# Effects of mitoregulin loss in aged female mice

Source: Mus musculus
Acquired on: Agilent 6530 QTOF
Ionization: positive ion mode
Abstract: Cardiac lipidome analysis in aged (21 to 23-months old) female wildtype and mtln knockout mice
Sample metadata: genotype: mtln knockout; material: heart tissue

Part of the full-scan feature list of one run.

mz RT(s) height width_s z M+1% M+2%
243.183 44 7.3e5 6 2 28 -
132.076 44 6.3e5 6 - - -
221.169 44 1.6e5 4 2 28 -
265.196 44 7.5e4 6 2 29 -
263.145 44 4.1e4 4 1 14 -
485.360 45 7.6e5 6 1 28 5
362.760 45 1.9e5 6 2 43 -
441.332 45 8.5e4 7 1 28 5
315.205 45 8.2e4 7 2 36 -
529.384 45 5.4e4 7 1 29 9
384.774 46 8.2e5 7 2 47 -
162.112 46 3.5e5 7 1 8 1
229.154 46 1.9e5 6 1 12 2
346.222 46 1.5e5 6 1 18 -
204.122 46 1.1e5 6 1 11 -
406.786 46 8.4e4 8 2 49 -
256.851 46 6.1e4 7 3 51 -
202.180 46 1.0e6 6 1 12 -
104.107 46 2.6e5 6 1 5 -
768.539 46 2.0e5 9 1 43 11
629.402 46 1.3e5 8 1 33 9
160.132 46 9.9e4 6 1 9 -
246.206 46 5.7e4 6 1 15 -
302.196 46 3.5e4 7 1 16 -
724.512 46 3.1e4 8 1 43 11
316.213 47 1.2e6 8 1 17 2
322.213 47 3.2e4 9 2 35 -
123.055 48 1.4e5 11 1 7 -
272.186 48 5.6e4 9 1 16 -
360.238 48 5.3e4 8 1 21 -
248.222 48 4.0e5 10 1 14 -
456.795 48 9.9e4 13 2 55 -
643.417 48 4.2e4 10 1 34 9
912.580 48 3.6e4 9 1 51 16
599.392 49 8.0e5 9 1 35 7
300.200 49 2.8e5 11 2 33 -
555.365 49 6.2e4 9 1 33 12
278.186 49 4.4e4 11 2 32 -
637.347 49 4.3e4 6 1 33 15
221.111 50 4.2e6 9 1 15 5
348.211 50 1.8e5 10 1 21 8
460.255 50 1.0e5 11 1 23 -
504.348 50 6.1e4 15 2 61 -
526.363 51 2.9e5 16 2 64 -
1051.716 51 3.5e4 12 1 63 22
548.376 51 3.3e4 16 2 62 -
238.099 51 2.5e6 10 1 14 32
133.076 51 8.9e4 12 1 9 -
358.258 52 4.6e4 11 1 22 -
207.057 52 3.8e4 9 1 14 33
463.802 53 4.0e4 16 2 59 -
441.790 53 5.9e5 11 2 52 -
882.571 53 2.9e5 9 1 49 14
224.085 53 2.1e5 11 1 13 30
351.244 53 9.6e4 17 3 64 -
743.434 53 7.7e4 13 1 40 10
372.221 53 3.5e4 15 2 45 -
419.776 54 6.9e4 11 2 50 -
598.382 54 6.0e4 21 2 70 -
294.862 54 3.3e4 11 3 71 -
430.244 56 4.5e5 9 1 21 4
513.354 56 7.8e4 16 - - -
179.063 56 5.0e4 9 1 11 12
244.190 57 3.4e4 9 1 14 -
641.437 58 3.7e4 10 1 39 -
399.266 58 3.4e4 21 1 11 -
513.810 60 8.3e4 18 1 21 -
655.400 60 5.3e4 13 2 75 -
713.424 61 4.1e5 9 1 37 9
357.215 61 1.1e5 10 2 41 -
205.079 62 8.0e5 10 1 13 6
1165.748 62 7.9e4 9 1 67 24
583.380 63 6.0e5 11 2 69 -
389.255 63 1.6e5 11 3 69 -
228.195 63 6.4e4 11 - - -
561.366 63 6.4e4 11 2 67 -
234.178 63 3.6e4 12 2 30 -
505.325 65 7.9e4 9 1 26 5
504.330 65 7.8e4 19 - - -
252.166 65 4.7e4 8 2 31 -
398.771 65 4.4e4 18 1 16 -
698.391 65 3.4e4 10 1 48 13
445.638 67 1.0e5 14 3 78 -
667.952 67 8.2e4 25 2 81 -
299.121 68 4.2e4 8 1 20 7
462.813 68 4.4e4 7 2 59 -
472.291 70 5.2e4 8 1 29 -
453.168 70 2.2e5 14 1 24 11
514.318 70 5.5e4 37 1 27 -
652.304 71 1.5e5 9 1 39 41
638.290 71 9.1e4 10 1 38 39
635.316 72 5.6e4 9 1 40 13
619.284 72 4.1e4 8 1 38 13
867.375 73 3.1e5 11 1 51 20
119.085 73 1.3e5 14 1 10 -
432.240 74 6.4e6 13 1 28 5
415.213 74 5.7e6 14 1 27 5
846.446 74 1.9e6 9 1 54 17
502.318 74 6.9e5 15 1 40 -
516.333 74 3.1e5 13 1 31 7
281.138 74 8.6e4 14 1 17 -
488.301 74 7.3e4 16 1 30 8
397.202 74 5.1e4 14 1 26 -
996.603 75 1.5e5 9 1 55 17
295.118 75 5.2e4 14 1 17 5
851.400 75 2.0e5 16 1 51 14
498.806 76 1.8e5 11 2 58 -
250.119 76 4.7e4 10 1 14 -
460.271 81 1.6e5 28 1 27 5
724.969 83 1.7e5 15 2 86 -
483.649 83 1.3e5 16 3 87 -
393.757 83 9.7e4 10 2 47 -
786.504 83 8.9e4 9 1 45 43
394.756 83 4.1e4 10 2 38 -
755.469 88 3.3e4 9 1 43 13
437.194 89 1.1e5 33 - - -
334.178 92 9.2e4 8 1 17 32
567.365 95 1.3e5 8 1 32 7
640.395 101 2.7e5 9 2 74 -
427.267 102 6.0e4 10 3 79 -
437.374 104 5.4e4 11 1 29 5
433.179 105 5.7e4 7 1 28 37
450.205 105 5.2e4 8 1 28 35
372.311 105 4.8e4 9 1 23 4
540.364 106 4.3e4 43 - - -
568.343 107 3.7e4 12 1 32 -
850.545 107 2.4e5 14 1 48 13
425.776 108 1.3e5 14 2 49 -
617.358 114 1.1e5 8 1 33 37
535.346 114 9.3e4 9 2 64 -
398.327 117 9.2e4 9 1 25 4
520.339 120 6.4e4 15 1 24 5
578.042 121 5.4e4 26 3 101 -
424.343 129 1.4e5 9 1 26 5
604.386 142 2.7e5 7 1 35 8
609.340 142 5.6e4 7 1 38 9
496.341 144 6.0e5 9 1 24 5
518.322 144 4.2e4 7 1 24 -
521.659 145 6.6e4 10 3 94 -
522.340 145 4.1e4 10 - - -
781.984 146 9.4e4 10 2 90 -
567.365 151 4.3e4 12 2 68 -
400.343 153 2.6e5 9 1 24 4
564.296 153 4.1e4 7 1 37 8
529.400 156 1.2e5 9 1 27 5
522.354 156 3.8e4 8 1 28 6
450.772 157 4.4e4 9 2 53 -
900.535 157 3.9e4 9 1 49 44
574.320 165 6.7e4 8 1 39 11
676.936 165 3.6e4 11 2 76 -
426.359 166 4.2e5 9 1 25 4
336.326 183 3.5e4 9 1 24 -
439.304 186 1.4e5 6 1 23 5
417.322 186 6.7e4 6 1 26 4
399.311 186 5.8e4 6 1 27 -
352.321 192 7.2e4 10 1 25 4
374.303 192 3.5e4 11 1 28 -
548.302 202 2.5e5 8 1 35 7
531.276 203 2.0e5 7 1 34 7
618.380 203 1.8e5 7 1 40 9
632.395 203 7.4e4 8 1 41 -
616.052 206 3.6e4 11 3 114 -
524.373 210 1.0e6 7 1 29 5
546.354 210 1.5e5 6 1 28 -
428.374 215 5.8e4 7 1 27 6
592.363 215 4.3e4 7 2 76 -
481.315 219 2.5e5 5 1 27 5
476.359 219 1.7e5 5 1 25 5
459.333 219 8.1e4 5 1 26 5
441.322 219 7.7e4 5 1 29 5
724.411 221 6.7e4 4 1 41 11
654.334 222 2.6e5 4 1 34 7
738.427 222 5.9e4 4 1 42 10
659.288 222 3.8e4 4 1 36 7
453.320 228 1.7e5 6 1 26 5
448.364 228 4.3e4 5 1 25 5
354.337 230 8.4e4 7 1 24 -
376.319 231 5.3e4 7 1 25 4
440.412 235 1.4e6 6 1 31 5
509.345 238 3.5e4 10 1 29 9
408.310 242 4.7e5 4 1 22 3
793.630 242 1.6e5 4 1 45 11
228.196 242 7.6e5 4 1 13 1
473.433 242 3.0e5 4 1 28 5
771.648 242 2.8e5 4 1 47 12
487.448 242 1.6e5 4 1 30 5
226.180 242 1.5e5 4 - - -
244.191 242 6.7e4 4 1 14 -
431.384 242 5.0e4 5 - - -
424.283 242 4.8e4 6 1 25 12
270.243 242 4.1e4 4 1 17 -
211.170 242 3.3e4 4 - - -
466.426 243 4.4e4 5 1 29 6
518.369 243 3.9e4 4 1 29 7
682.366 245 4.2e5 4 1 37 8
752.443 245 1.1e5 4 1 41 11
766.458 245 8.9e4 4 1 47 12
484.437 246 6.6e4 6 - - -
228.196 250 5.8e5 5 1 13 1
771.648 250 3.7e5 4 1 46 11
473.432 250 3.2e5 5 1 28 5
244.191 250 2.3e5 4 1 13 1
487.447 250 1.8e5 5 1 28 5
226.180 250 1.4e5 5 - - -
793.629 250 1.3e5 4 1 47 12
431.384 250 5.5e4 6 1 25 5
733.951 250 3.3e4 5 2 88 -
399.311 251 3.1e4 4 - - -
512.396 255 3.2e4 5 1 32 -
421.293 257 4.3e4 4 1 25 5
399.311 257 3.6e4 4 1 25 5
332.293 267 3.8e4 5 1 21 -
310.311 267 4.4e5 5 1 20 2
357.337 267 2.1e5 4 1 22 4
279.305 267 1.5e5 4 1 21 2
379.319 267 1.1e5 5 1 23 -
339.326 267 6.6e4 4 1 24 -
297.315 267 6.5e4 4 1 22 3
619.615 268 1.8e5 4 1 42 9
381.298 273 3.6e4 4 1 24 4
739.606 273 3.3e4 4 1 44 13
355.285 274 4.1e4 4 1 23 -
336.327 277 1.7e5 4 1 24 3
786.481 281 1.1e5 4 1 55 21
716.403 282 2.7e5 4 1 49 18
379.283 282 4.7e4 4 1 24 5
800.495 282 3.7e4 6 1 61 25
357.301 282 5.5e4 4 - - -
391.285 284 6.8e4 6 1 25 -
413.266 284 4.3e4 6 1 28 -
468.443 285 1.0e6 5 1 32 5
371.316 286 7.8e4 4 1 23 4
393.299 287 4.7e4 4 1 23 -
723.590 292 1.1e5 5 1 43 12
362.299 292 7.7e4 5 2 47 -
722.433 295 1.1e5 4 1 40 9
708.417 295 9.7e4 4 1 39 9
638.338 295 7.9e4 4 1 34 -
756.506 295 4.8e4 4 1 48 13
643.294 295 4.8e4 4 1 34 8
584.453 300 1.1e5 4 1 33 7
512.468 300 4.7e4 5 1 33 7
407.350 300 3.5e4 5 1 25 4
350.342 303 2.5e5 4 1 23 3
723.591 304 1.6e5 4 1 43 11
362.299 304 6.9e4 6 2 45 -
540.429 305 1.7e6 5 1 35 7
312.327 307 3.8e4 5 1 24 -
649.662 309 5.1e4 4 1 45 11
675.679 311 5.0e6 5 1 50 13
338.343 311 4.7e6 5 1 24 3
360.324 311 1.1e5 6 1 22 -
697.659 311 8.3e4 6 1 47 11
344.350 311 5.6e4 6 1 23 4
681.685 311 5.4e4 6 1 45 11
503.888 331 6.4e4 5 2 65 -
103.131 334 1.2e5 185 - - -
801.553 336 3.3e4 5 1 66 20
102.128 338 1.5e6 204 - - -
116.143 340 3.3e5 62 1 8 -
828.556 343 8.7e4 8 1 51 14
751.621 343 7.1e4 6 1 47 13
376.315 343 4.9e4 6 2 51 -
503.889 345 6.9e4 6 2 64 -
823.607 347 1.4e5 5 1 48 13
412.307 347 5.6e4 5 2 50 -
670.470 348 2.5e5 5 1 42 10
740.548 348 1.2e5 5 1 48 12
754.562 348 4.4e4 6 1 52 14
554.443 350 7.2e4 6 1 34 7
130.159 350 3.8e4 62 - - -
878.572 353 1.7e5 5 1 57 15
696.485 354 1.8e5 5 1 43 11
766.563 354 9.3e4 4 1 47 14
612.484 354 6.6e4 6 1 38 10
780.576 354 3.4e4 4 1 50 15
422.399 354 3.2e4 6 1 31 6
778.540 358 1.8e5 6 1 46 -
340.358 360 3.3e4 5 1 24 -
751.621 360 1.0e5 5 1 45 11
366.374 360 7.9e4 6 1 25 3
376.315 360 4.9e4 6 2 51 -
701.561 361 4.1e4 8 1 44 10
780.556 362 1.2e5 8 1 44 12
568.460 363 1.1e6 6 1 37 7
854.572 365 2.1e5 5 1 53 14
804.557 365 8.9e5 9 1 53 14
826.538 366 1.1e5 7 1 48 16
880.586 368 6.4e4 6 1 58 16
864.590 368 4.3e4 6 1 57 19
754.539 370 3.2e4 6 1 48 13
852.553 372 1.9e5 12 1 51 -
830.573 374 1.2e7 6 1 55 17
1660.133 374 4.9e5 5 1 108 60
832.938 374 4.5e4 6 - - -
830.796 375 7.7e5 6 1 53 -
762.511 375 1.5e5 5 1 45 13
730.539 377 9.3e4 6 1 44 11
689.560 377 6.1e4 6 1 40 10
858.484 380 2.0e5 6 1 62 29
928.562 380 1.1e5 6 1 69 33
942.576 380 4.2e4 6 1 70 34
792.556 382 4.6e5 7 1 49 12
553.896 382 4.0e4 6 2 70 -
814.538 382 3.2e4 6 1 56 26
756.557 385 6.8e5 9 1 46 11
517.904 385 3.1e4 6 2 68 -
788.527 386 1.1e6 6 1 52 -
780.557 386 8.2e5 7 1 51 -
790.559 386 2.3e5 6 - - -
791.573 386 7.7e4 6 - - -
810.515 386 4.2e4 6 1 50 -
1576.039 386 3.7e4 4 1 105 57
806.573 387 2.0e6 6 1 51 15
856.587 387 1.9e5 6 1 55 16
828.553 388 5.2e4 9 1 51 -
832.587 389 4.6e5 6 1 49 13
818.572 390 2.6e5 8 1 49 15
764.552 391 6.5e4 16 1 46 -
782.573 394 2.3e6 7 1 49 14
814.575 394 1.4e5 6 1 52 -
804.553 395 1.4e5 8 1 47 -
698.500 397 1.8e5 5 1 45 11
768.568 397 1.3e5 6 - - -
764.531 399 3.7e4 6 1 46 -
816.587 399 6.4e4 9 1 49 -
794.571 401 6.7e4 6 1 48 14
744.556 401 6.7e4 4 1 44 13
725.558 401 5.4e4 3 1 43 -
776.547 401 4.8e4 5 1 50 -
828.553 402 1.1e5 4 1 48 -
703.579 402 1.6e6 5 1 45 10
1509.141 403 1.0e5 5 1 95 45
808.801 405 2.2e5 9 - - -
806.574 406 2.3e7 10 1 58 18
1612.136 406 2.2e6 8 1 104 58
806.788 406 1.6e6 10 - - -
808.942 406 9.2e4 9 - - -
772.530 409 1.6e5 5 1 46 13
706.541 409 1.3e5 7 1 40 9
1638.150 412 5.5e5 6 1 107 58
738.649 412 1.3e5 8 1 42 11
832.589 412 6.0e6 7 1 54 16
833.811 412 1.9e5 3 - - -
1664.162 412 1.4e5 5 1 110 60
828.553 413 1.4e5 6 1 50 -
729.593 414 1.6e5 6 1 43 10
854.569 414 1.1e5 5 1 50 16
770.570 414 3.2e4 9 1 46 -
102.128 414 7.2e5 7 1 7 -
116.144 414 1.7e5 7 1 8 -
1538.115 414 3.3e4 5 1 96 -
836.552 415 2.7e5 5 1 48 14
732.558 416 9.2e5 6 1 46 12
604.371 416 1.1e5 5 1 50 24
587.345 416 6.9e4 5 1 49 25
427.252 416 5.9e4 5 1 38 17
804.558 416 4.5e4 6 1 48 -
369.352 416 4.4e4 9 1 29 4
1588.134 417 9.8e4 5 1 100 -
1570.087 417 4.5e4 6 1 91 -
904.594 417 2.2e5 6 1 50 14
887.566 417 3.7e4 6 1 54 17
858.603 418 1.0e5 7 1 53 15
782.573 419 1.2e7 7 1 51 15
782.787 419 7.5e5 7 1 48 13
1564.136 419 4.1e5 6 1 101 50
1546.089 419 3.8e5 6 1 97 -
784.927 419 3.9e4 6 - - -
764.526 419 4.9e6 7 1 49 14
1528.042 419 3.5e5 5 1 97 47
786.570 419 5.4e4 7 - - -
1590.148 422 2.1e5 5 1 96 47
1572.107 422 1.7e5 6 1 99 48
1616.161 422 6.9e4 6 1 89 44
808.587 423 5.3e6 7 1 52 15
808.804 423 3.1e5 4 - - -
1554.058 423 1.3e5 4 1 100 50
705.590 423 1.2e5 5 1 42 9
810.812 423 3.9e4 5 - - -
1598.133 424 1.4e5 5 1 98 50
1540.117 425 8.3e4 6 1 81 -
790.567 426 6.3e6 6 1 52 15
1567.152 426 1.1e5 6 - - -
1539.077 426 3.6e4 6 - - -
766.560 426 4.6e5 6 1 41 11
749.534 426 8.2e4 7 1 42 -
577.520 426 6.5e4 7 1 39 9
758.786 427 6.3e5 6 1 46 11
1548.129 427 4.2e5 4 1 100 50
758.573 428 1.0e7 7 1 48 13
1516.136 428 3.0e5 5 1 94 44
793.580 428 2.0e5 6 - - -
812.553 428 3.6e4 8 1 47 -
780.556 429 3.6e4 9 1 51 -
1542.150 431 1.2e5 6 1 94 44
1574.145 431 8.2e4 6 1 95 -
586.440 431 5.7e4 6 1 40 8
1578.159 431 3.9e4 9 1 90 -
820.590 431 1.4e6 7 1 55 15
